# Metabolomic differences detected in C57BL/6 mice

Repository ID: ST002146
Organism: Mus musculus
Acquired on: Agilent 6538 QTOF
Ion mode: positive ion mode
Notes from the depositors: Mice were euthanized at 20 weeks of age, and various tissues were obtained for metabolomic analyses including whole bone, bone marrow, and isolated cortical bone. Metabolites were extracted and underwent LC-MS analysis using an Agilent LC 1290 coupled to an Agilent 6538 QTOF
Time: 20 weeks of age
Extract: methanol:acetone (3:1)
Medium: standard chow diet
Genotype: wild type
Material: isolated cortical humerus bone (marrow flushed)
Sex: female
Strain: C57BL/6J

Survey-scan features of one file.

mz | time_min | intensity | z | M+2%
378.897 | 4.61 | 2.9e3 | - | -
750.783 | 4.61 | 2.5e3 | - | -
116.102 | 4.61 | 2.3e3 | - | -
724.778 | 4.61 | 2.2e3 | - | -
766.752 | 4.61 | 2.2e3 | - | -
666.813 | 4.61 | 2.2e3 | - | -
504.843 | 4.61 | 2.1e3 | - | -
572.824 | 4.61 | 2.0e3 | - | -
598.825 | 4.61 | 2.0e3 | - | -
734.802 | 4.61 | 1.9e3 | - | -
514.872 | 4.61 | 1.8e3 | - | -
250.862 | 4.61 | 1.8e3 | - | -
640.812 | 4.61 | 1.8e3 | - | -
609.854 | 4.61 | 1.7e3 | - | -
462.855 | 4.63 | 3.8e3 | - | -
829.373 | 4.63 | 2.9e3 | - | -
525.229 | 4.63 | 2.4e3 | - | -
892.434 | 4.63 | 1.6e3 | - | -
698.771 | 4.63 | 1.6e3 | - | -
157.131 | 4.63 | 1.5e3 | - | -
393.185 | 4.66 | 7.6e3 | - | -
483.239 | 4.66 | 6.6e3 | - | -
485.259 | 4.66 | 4.8e3 | - | -
249.058 | 4.66 | 3.6e3 | - | -
674.405 | 4.66 | 2.9e3 | 2 | -
523.215 | 4.66 | 2.8e3 | - | -
407.014 | 4.66 | 2.6e3 | - | -
507.237 | 4.66 | 2.5e3 | - | -
333.957 | 4.66 | 2.0e3 | - | -
531.970 | 4.66 | 1.8e3 | - | -
422.989 | 4.66 | 1.7e3 | - | -
563.919 | 4.66 | 1.5e3 | - | -
328.009 | 4.68 | 1.1e4 | - | -
690.878 | 4.68 | 9.8e3 | 2 | -
343.983 | 4.68 | 7.3e3 | - | -
312.033 | 4.68 | 5.0e3 | - | -
154.056 | 4.68 | 5.0e3 | - | -
477.233 | 4.68 | 4.9e3 | - | -
146.056 | 4.68 | 4.6e3 | - | -
265.031 | 4.68 | 3.1e3 | - | -
281.005 | 4.68 | 2.7e3 | - | -
801.379 | 4.68 | 2.7e3 | - | -
547.946 | 4.68 | 2.5e3 | - | -
193.038 | 4.68 | 2.4e3 | - | -
760.467 | 4.68 | 2.3e3 | 2 | -
359.955 | 4.68 | 2.1e3 | - | -
479.957 | 4.68 | 2.1e3 | - | -
333.950 | 4.68 | 1.9e3 | - | -
184.089 | 4.68 | 1.7e3 | - | -
615.932 | 4.68 | 1.5e3 | - | -
463.985 | 4.68 | 1.4e3 | - | -
798.527 | 4.70 | 9.4e3 | 1 | -
682.394 | 4.70 | 8.8e3 | 2 | -
168.156 | 4.70 | 4.0e3 | - | -
203.135 | 4.70 | 3.0e3 | - | -
321.934 | 4.70 | 2.3e3 | - | -
839.525 | 4.70 | 1.7e3 | - | -
178.020 | 4.72 | 7.5e3 | - | -
131.046 | 4.72 | 7.3e3 | - | -
193.996 | 4.72 | 6.6e3 | - | -
796.513 | 4.72 | 5.9e3 | 1 | -
706.395 | 4.72 | 4.3e3 | 2 | -
200.064 | 4.72 | 3.7e3 | - | -
149.055 | 4.72 | 3.6e3 | - | -
313.996 | 4.72 | 3.2e3 | - | -
840.533 | 4.72 | 2.3e3 | - | -
243.991 | 4.72 | 2.2e3 | - | -
259.993 | 4.72 | 1.9e3 | - | -
257.990 | 4.75 | 9.9e3 | - | -
182.075 | 4.75 | 8.8e3 | - | -
232.149 | 4.75 | 7.2e3 | - | -
147.041 | 4.75 | 7.0e3 | - | -
218.170 | 4.75 | 6.6e3 | - | -
714.878 | 4.75 | 4.9e3 | 2 | -
773.518 | 4.75 | 3.9e3 | - | -
329.971 | 4.75 | 2.8e3 | - | -
283.066 | 4.75 | 2.7e3 | - | -
811.492 | 4.75 | 2.3e3 | - | -
299.037 | 4.75 | 2.2e3 | - | -
850.462 | 4.75 | 1.5e3 | - | -
788.505 | 4.77 | 1.0e4 | 1 | -
812.503 | 4.77 | 8.8e3 | 1 | -
780.575 | 4.77 | 5.2e3 | 1 | -
838.522 | 4.77 | 3.0e3 | - | -
923.611 | 4.77 | 1.4e3 | - | -
999.744 | 4.77 | 1.4e3 | - | -
852.479 | 4.79 | 9.4e3 | 1 | 42
133.028 | 4.79 | 7.7e3 | - | -
683.494 | 4.79 | 4.5e3 | - | -
868.453 | 4.79 | 4.3e3 | 1 | -
818.551 | 4.79 | 4.0e3 | 1 | -
231.164 | 4.79 | 3.4e3 | - | -
920.465 | 4.79 | 3.2e3 | 1 | -
909.535 | 4.79 | 2.7e3 | 1 | -
936.438 | 4.79 | 2.4e3 | - | -
925.511 | 4.79 | 2.3e3 | - | -
947.489 | 4.79 | 1.8e3 | 1 | 77
1004.424 | 4.79 | 1.8e3 | 1 | -
988.456 | 4.79 | 1.7e3 | - | -
754.943 | 4.79 | 1.7e3 | - | -
